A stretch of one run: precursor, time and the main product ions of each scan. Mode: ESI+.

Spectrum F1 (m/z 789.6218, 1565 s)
MZ: 787.0496 787.5496 789.6226
rel. int.: 5.4 3.1 100.0

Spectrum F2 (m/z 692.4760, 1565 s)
MZ: 309.2796 310.2823 657.4532 657.9549 658.4587 692.4750
rel. int.: 3.2 0.8 1.7 1.4 0.6 100.0

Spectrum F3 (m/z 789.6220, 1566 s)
MZ: 787.0457 787.5497 788.0513 789.6205
rel. int.: 3.2 2.3 1.3 100.0

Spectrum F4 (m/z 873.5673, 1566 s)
MZ: 85.0284 523.3255 563.3159 805.5797 806.5828 807.5865 808.5872 827.5635
rel. int.: 2.6 3.3 2.6 100.0 49.2 11.2 2.7 2.3

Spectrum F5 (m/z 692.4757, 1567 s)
MZ: 309.2794 310.2830 657.4547 692.4755
rel. int.: 5.0 1.4 0.5 100.0

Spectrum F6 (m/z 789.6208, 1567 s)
MZ: 787.0453 787.5469 788.0483 789.6200
rel. int.: 2.1 1.9 0.8 100.0

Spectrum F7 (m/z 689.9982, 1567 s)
MZ: 81.0700 265.2530 271.1516 309.2789 310.2826 311.2861 689.9991
rel. int.: 3.0 5.0 3.0 100.0 21.4 3.9 3.8

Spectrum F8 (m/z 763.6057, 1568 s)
MZ: 70.0647 96.0809 692.9799 693.4793 693.9800 703.5988 704.5995 761.6400 763.6052
rel. int.: 5.5 6.9 16.6 12.7 5.1 19.2 9.5 7.8 100.0

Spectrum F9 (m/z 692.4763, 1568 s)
MZ: 309.2793 310.2828 692.4763
rel. int.: 5.0 1.2 100.0

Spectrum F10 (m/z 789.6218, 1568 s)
MZ: 787.0478 789.6216
rel. int.: 1.3 100.0

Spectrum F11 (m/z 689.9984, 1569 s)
MZ: 67.0535 69.0696 83.0853 95.0856 97.1013 265.2533 271.1515 309.2791 310.2827 311.2863 689.9974
rel. int.: 2.0 2.4 2.9 3.2 2.0 3.7 2.9 100.0 23.4 2.2 2.1

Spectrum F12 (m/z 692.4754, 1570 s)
MZ: 309.2794 310.2831 692.4760
rel. int.: 5.5 1.3 100.0

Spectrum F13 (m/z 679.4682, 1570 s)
MZ: 70.0654 115.0863 283.2635 309.2787 677.4709 677.5795 679.4677
rel. int.: 1.2 0.9 1.6 1.7 3.5 1.8 100.0

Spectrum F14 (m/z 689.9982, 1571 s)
MZ: 67.0540 69.0697 81.0700 83.0858 95.0856 97.1017 265.2527 271.1516 309.2790 310.2827 311.2876 315.1781 639.4437 689.9998
rel. int.: 2.2 4.3 3.2 4.0 4.2 2.4 5.1 4.2 100.0 23.3 2.5 2.2 2.1 3.2

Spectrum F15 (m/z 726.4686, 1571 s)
MZ: 692.4755 692.9770 693.4791 693.9797 694.4783
rel. int.: 100.0 84.4 38.0 13.2 3.0

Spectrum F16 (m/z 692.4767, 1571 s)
MZ: 309.2799 310.2830 692.4764
rel. int.: 4.8 1.4 100.0

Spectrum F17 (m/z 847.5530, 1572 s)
MZ: 537.3002 692.4773 779.5637 780.5679 781.5703
rel. int.: 2.0 2.9 100.0 45.8 13.7

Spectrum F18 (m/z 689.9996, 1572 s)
MZ: 67.0541 69.0696 79.0543 81.0698 83.0856 95.0854 97.1011 109.1016 265.2523 271.1520 309.2790 310.2830 311.2861 551.3909 639.4432 683.4713 690.0010
rel. int.: 3.3 3.1 3.3 2.4 2.7 3.5 3.2 2.1 4.5 2.5 100.0 22.2 2.6 2.4 2.7 2.1 3.7

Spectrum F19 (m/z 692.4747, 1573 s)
MZ: 309.2792 310.2828 692.4759
rel. int.: 5.4 1.5 100.0

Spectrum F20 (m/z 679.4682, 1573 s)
MZ: 115.0865 283.2631 309.2784 310.2821 677.4743 677.5826 679.4683
rel. int.: 0.6 1.6 1.8 0.5 0.6 0.9 100.0

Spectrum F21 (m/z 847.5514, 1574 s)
MZ: 779.5634 780.5668 781.5699 782.5731 801.5465
rel. int.: 100.0 53.2 12.8 2.2 3.7

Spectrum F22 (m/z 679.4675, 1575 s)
MZ: 70.0654 115.0867 283.2639 309.2790 310.2844 377.3154 677.4719 677.5817 679.4683
rel. int.: 0.9 0.8 2.0 1.4 0.5 0.6 0.9 0.9 100.0

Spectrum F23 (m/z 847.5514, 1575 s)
MZ: 85.0281 779.5645 780.5689 781.5712 801.5465
rel. int.: 2.4 100.0 43.9 12.2 2.7

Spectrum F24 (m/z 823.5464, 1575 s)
MZ: 309.2792 823.5476
rel. int.: 1.7 100.0

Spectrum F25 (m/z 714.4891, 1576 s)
MZ: 309.2797 310.2828 679.4673 679.9699 680.4695 680.9689 714.4885
rel. int.: 3.5 0.8 4.0 3.6 1.8 0.7 100.0

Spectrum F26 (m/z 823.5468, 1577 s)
MZ: 307.2644 309.2794 823.5469
rel. int.: 2.1 2.5 100.0

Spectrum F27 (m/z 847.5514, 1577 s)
MZ: 779.5643 780.5693 781.5718 782.5701 801.5465
rel. int.: 100.0 47.7 13.7 2.9 3.3

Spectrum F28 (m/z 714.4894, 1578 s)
MZ: 309.2794 310.2838 679.4688 679.9694 714.4888
rel. int.: 4.8 1.3 0.8 0.9 100.0

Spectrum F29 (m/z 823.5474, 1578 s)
MZ: 307.2642 309.2785 823.5476
rel. int.: 1.7 1.7 100.0

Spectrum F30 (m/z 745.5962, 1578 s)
MZ: 691.5991 714.4899 714.9917 715.4944 745.5956
rel. int.: 10.3 81.4 52.1 18.0 100.0

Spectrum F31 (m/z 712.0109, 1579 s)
MZ: 69.0702 83.0858 95.0859 271.1521 309.2794 310.2832 679.4683 679.9666 712.0114
rel. int.: 4.9 3.7 3.5 3.9 100.0 25.4 4.5 3.8 4.3

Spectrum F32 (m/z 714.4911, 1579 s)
MZ: 309.2793 310.2826 714.4898
rel. int.: 4.2 1.2 100.0

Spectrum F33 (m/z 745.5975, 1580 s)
MZ: 691.6010 714.4904 714.9922 715.4934 745.5966
rel. int.: 4.9 100.0 65.4 19.1 100.0

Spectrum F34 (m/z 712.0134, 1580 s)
MZ: 67.0541 69.0691 81.0696 83.0856 93.0706 95.0862 109.1018 265.2524 271.1514 309.2797 310.2830 311.2870 679.4694 699.4692 712.0116
rel. int.: 3.1 2.6 3.0 3.9 2.3 2.9 2.3 2.8 4.2 100.0 18.4 3.1 2.1 2.3 5.0

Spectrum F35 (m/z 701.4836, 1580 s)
MZ: 283.2627 309.2794 699.4848 699.5657 701.4822
rel. int.: 1.7 3.3 3.4 3.8 100.0

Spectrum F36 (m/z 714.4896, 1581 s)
MZ: 309.2797 310.2831 714.4902
rel. int.: 6.6 1.6 100.0

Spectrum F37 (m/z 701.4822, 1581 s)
MZ: 283.2643 309.2799 699.4859 699.5635 701.4819
rel. int.: 1.7 2.7 1.7 3.4 100.0

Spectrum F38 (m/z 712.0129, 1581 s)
MZ: 69.0698 81.0699 83.0853 95.0857 97.1016 109.1014 265.2521 271.1503 309.2793 310.2827 315.1790 353.3055 712.0126
rel. int.: 3.8 2.0 3.1 3.1 2.2 2.6 3.0 2.5 100.0 19.6 2.2 2.0 4.2

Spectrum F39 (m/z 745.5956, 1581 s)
MZ: 691.5993 714.4895 714.9912 715.4929 715.9928 745.5956
rel. int.: 4.1 100.0 60.6 19.3 3.0 84.2

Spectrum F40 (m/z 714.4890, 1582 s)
MZ: 309.2796 310.2823 714.4896
rel. int.: 5.5 1.2 100.0

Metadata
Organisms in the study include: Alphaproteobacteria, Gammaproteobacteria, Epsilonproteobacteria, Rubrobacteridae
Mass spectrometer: maXis
Preparation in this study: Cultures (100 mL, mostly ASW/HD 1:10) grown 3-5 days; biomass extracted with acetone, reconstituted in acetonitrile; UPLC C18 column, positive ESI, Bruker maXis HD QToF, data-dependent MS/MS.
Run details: method: C18 reversed phase, positive ESI, maXis QToF; extract: acetone extract of biomass; material: bacterial cells
Project: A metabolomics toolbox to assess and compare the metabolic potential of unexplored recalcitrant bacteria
